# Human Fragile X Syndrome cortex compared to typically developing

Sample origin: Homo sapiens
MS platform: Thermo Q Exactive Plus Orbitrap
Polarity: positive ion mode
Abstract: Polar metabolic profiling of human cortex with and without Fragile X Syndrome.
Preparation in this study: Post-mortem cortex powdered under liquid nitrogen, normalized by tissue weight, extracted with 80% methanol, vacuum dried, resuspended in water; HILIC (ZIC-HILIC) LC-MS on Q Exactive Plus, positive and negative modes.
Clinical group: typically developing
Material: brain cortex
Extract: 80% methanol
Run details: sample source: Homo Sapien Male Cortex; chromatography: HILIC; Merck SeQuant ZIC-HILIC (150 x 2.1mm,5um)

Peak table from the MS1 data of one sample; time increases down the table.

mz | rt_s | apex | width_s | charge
224.914 | 6 | 1.8e5 | 9 | -
226.912 | 6 | 1.7e5 | 9 | -
168.069 | 10 | 3.1e5 | 12 | -
200.143 | 10 | 1.6e5 | 15 | -
153.139 | 10 | 1.2e5 | 9 | -
176.020 | 10 | 6.8e4 | 10 | -
160.116 | 10 | 4.1e4 | 29 | -
213.185 | 10 | 3.6e4 | 75 | -
148.112 | 10 | 3.1e4 | 37 | -
211.126 | 10 | 3.1e4 | 12 | -
79.042 | 10 | 2.6e4 | 18 | -
664.456 | 10 | 2.4e4 | 15 | -
226.107 | 13 | 2.4e4 | 9 | -
171.143 | 15 | 4.6e4 | 9 | -
183.149 | 15 | 4.5e4 | 16 | -
121.101 | 15 | 2.3e4 | 10 | -
140.126 | 15 | 2.0e4 | 7 | -
366.210 | 16 | 2.4e4 | 7 | -
173.081 | 18 | 1.9e4 | 6 | -
558.560 | 19 | 3.2e4 | 13 | -
131.962 | 21 | 2.9e4 | 12 | -
150.128 | 22 | 2.9e4 | 38 | -
155.081 | 22 | 2.7e4 | 16 | -
138.103 | 23 | 3.4e4 | 22 | -
158.129 | 23 | 2.6e4 | 20 | -
172.112 | 25 | 4.9e5 | 13 | -
435.167 | 25 | 2.6e5 | 20 | -
444.404 | 25 | 2.0e5 | 10 | -
423.130 | 25 | 1.7e5 | 15 | 1
437.164 | 25 | 1.6e5 | 18 | -
191.085 | 25 | 1.2e5 | 10 | -
381.120 | 25 | 8.9e4 | 16 | -
465.196 | 25 | 4.2e4 | 15 | -
409.151 | 25 | 3.9e4 | 7 | -
138.128 | 25 | 3.7e4 | 20 | -
211.126 | 25 | 3.4e4 | 9 | -
167.118 | 25 | 3.4e4 | 31 | -
173.155 | 25 | 3.3e4 | 19 | -
230.248 | 25 | 3.2e4 | 72 | -
261.131 | 25 | 3.2e4 | 31 | -
